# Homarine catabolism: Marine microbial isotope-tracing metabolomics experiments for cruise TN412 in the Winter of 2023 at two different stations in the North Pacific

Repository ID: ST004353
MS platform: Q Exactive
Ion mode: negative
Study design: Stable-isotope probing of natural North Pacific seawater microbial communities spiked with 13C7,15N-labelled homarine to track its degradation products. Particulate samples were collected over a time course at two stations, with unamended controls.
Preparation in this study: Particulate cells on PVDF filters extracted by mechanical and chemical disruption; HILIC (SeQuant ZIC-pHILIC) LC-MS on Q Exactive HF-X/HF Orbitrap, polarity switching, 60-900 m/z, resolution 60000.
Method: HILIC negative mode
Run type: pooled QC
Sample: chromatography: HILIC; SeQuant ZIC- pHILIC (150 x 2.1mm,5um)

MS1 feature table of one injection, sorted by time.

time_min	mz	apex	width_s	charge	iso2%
18.93	159.067	8.0e4	7	-	-
18.93	121.040	8.0e4	7	-	-
18.93	130.040	7.8e4	9	-	-
18.93	110.035	7.7e4	4	-	-
18.93	147.067	7.4e4	5	-	-
18.93	133.051	7.3e4	7	-	-
18.93	175.062	7.2e4	7	-	-
18.93	111.055	6.5e4	6	-	-
18.93	138.066	6.5e4	7	-	-
18.93	157.051	6.4e4	8	-	-
18.93	137.035	5.8e4	9	-	-
18.93	125.035	5.7e4	5	-	-
18.93	108.019	5.4e4	6	-	-
18.93	111.019	5.2e4	6	-	-
18.93	97.040	5.1e4	8	-	-
18.93	149.046	4.8e4	6	-	-
18.93	99.019	4.8e4	7	-	-
18.93	186.078	4.2e4	8	-	-
18.93	177.078	4.1e4	7	-	-
18.93	94.029	4.0e4	8	-	-
18.93	162.067	4.0e4	6	-	-
18.93	228.070	3.9e4	24	-	-
18.93	146.072	3.6e4	5	-	-
18.93	112.998	3.2e4	14	-	-
18.93	166.062	3.0e4	5	-	-
18.93	119.024	3.0e4	7	-	-
18.95	194.952	8.9e4	77	-	-
18.95	61.027	6.7e4	19	-	-
18.95	194.964	4.2e4	57	-	-
18.96	148.112	2.8e4	31	-	-
18.98	61.025	4.1e4	11	-	-
19.00	234.945	2.7e4	15	-	-
19.01	337.906	2.8e4	6	-	-
19.04	212.017	3.2e4	23	-	-
19.06	214.081	1.1e5	23	-	-
19.07	120.056	1.1e5	7	-	-
19.07	123.055	8.1e4	6	-	-
19.07	61.027	6.5e4	9	-	-
19.07	139.937	5.9e4	26	-	-
19.07	146.024	3.7e4	10	-	-
19.07	175.062	3.2e4	8	-	-
19.07	125.035	2.2e4	7	-	-
19.09	107.035	2.4e5	9	-	-
19.09	61.036	9.7e4	22	-	-
19.09	130.040	8.4e4	6	-	-
19.09	121.051	7.8e4	9	-	-
19.09	134.035	7.7e4	6	-	-
19.09	105.045	7.7e4	8	-	-
19.09	61.017	7.6e4	21	-	-
19.09	148.051	7.6e4	8	-	-
19.09	118.040	6.6e4	8	-	-
19.09	162.067	4.0e4	6	-	-
19.09	189.078	3.8e4	18	-	-
19.09	212.132	3.8e4	113	-	-
19.11	403.794	5.7e4	10	-	-
19.11	216.853	4.6e4	21	-	-
19.11	108.019	4.1e4	8	-	-
19.11	143.070	3.5e4	31	-	-
19.11	198.078	2.9e4	5	-	-
19.12	68.013	1.2e5	8	-	-
19.12	276.839	6.6e4	13	-	-
19.12	109.941	6.4e4	46	-	-
19.12	546.713	6.0e4	12	-	-
19.12	232.950	3.9e4	9	-	-
19.12	149.046	2.5e4	8	-	-
19.14	61.115	1.9e5	17	-	-
19.14	276.848	8.2e4	13	-	-
19.14	522.756	6.9e4	11	-	-
19.14	298.830	6.4e4	17	-	-
19.14	66.008	4.7e4	7	-	-
19.14	72.008	4.0e4	7	-	-
19.14	71.013	3.9e4	53	-	-
19.14	99.019	3.7e4	9	-	-
19.14	388.820	3.5e4	16	-	-
19.15	478.791	1.8e5	10	-	-
19.15	257.865	1.1e5	9	-	-
19.15	240.896	8.9e4	11	-	-
19.15	316.831	7.9e4	16	-	-
19.15	294.849	5.6e4	17	-	-
19.15	502.749	3.8e4	12	-	-
19.15	382.801	3.7e4	16	-	-
19.15	300.854	3.7e4	11	-	-
19.15	338.819	3.6e4	7	-	-
19.15	199.170	3.5e4	58	-	-
19.15	544.738	3.3e4	9	-	-
19.15	112.936	3.0e4	12	-	-
19.15	212.874	2.6e4	7	-	-
19.15	111.936	2.6e4	29	-	-
19.17	78.958	2.3e5	13	-	-
19.17	500.773	1.2e5	10	-	-
19.17	261.862	1.1e5	10	-	-
19.17	146.920	7.5e4	14	-	-
19.17	316.869	3.2e4	6	-	-
19.18	194.905	1.2e5	25	-	-
19.18	98.955	4.3e4	23	-	-
19.20	358.838	1.9e5	15	-	-
19.20	250.871	1.5e5	11	-	-
19.20	320.853	1.3e5	15	-	-
19.20	268.857	9.0e4	11	-	-
19.20	524.731	8.5e4	9	-	-
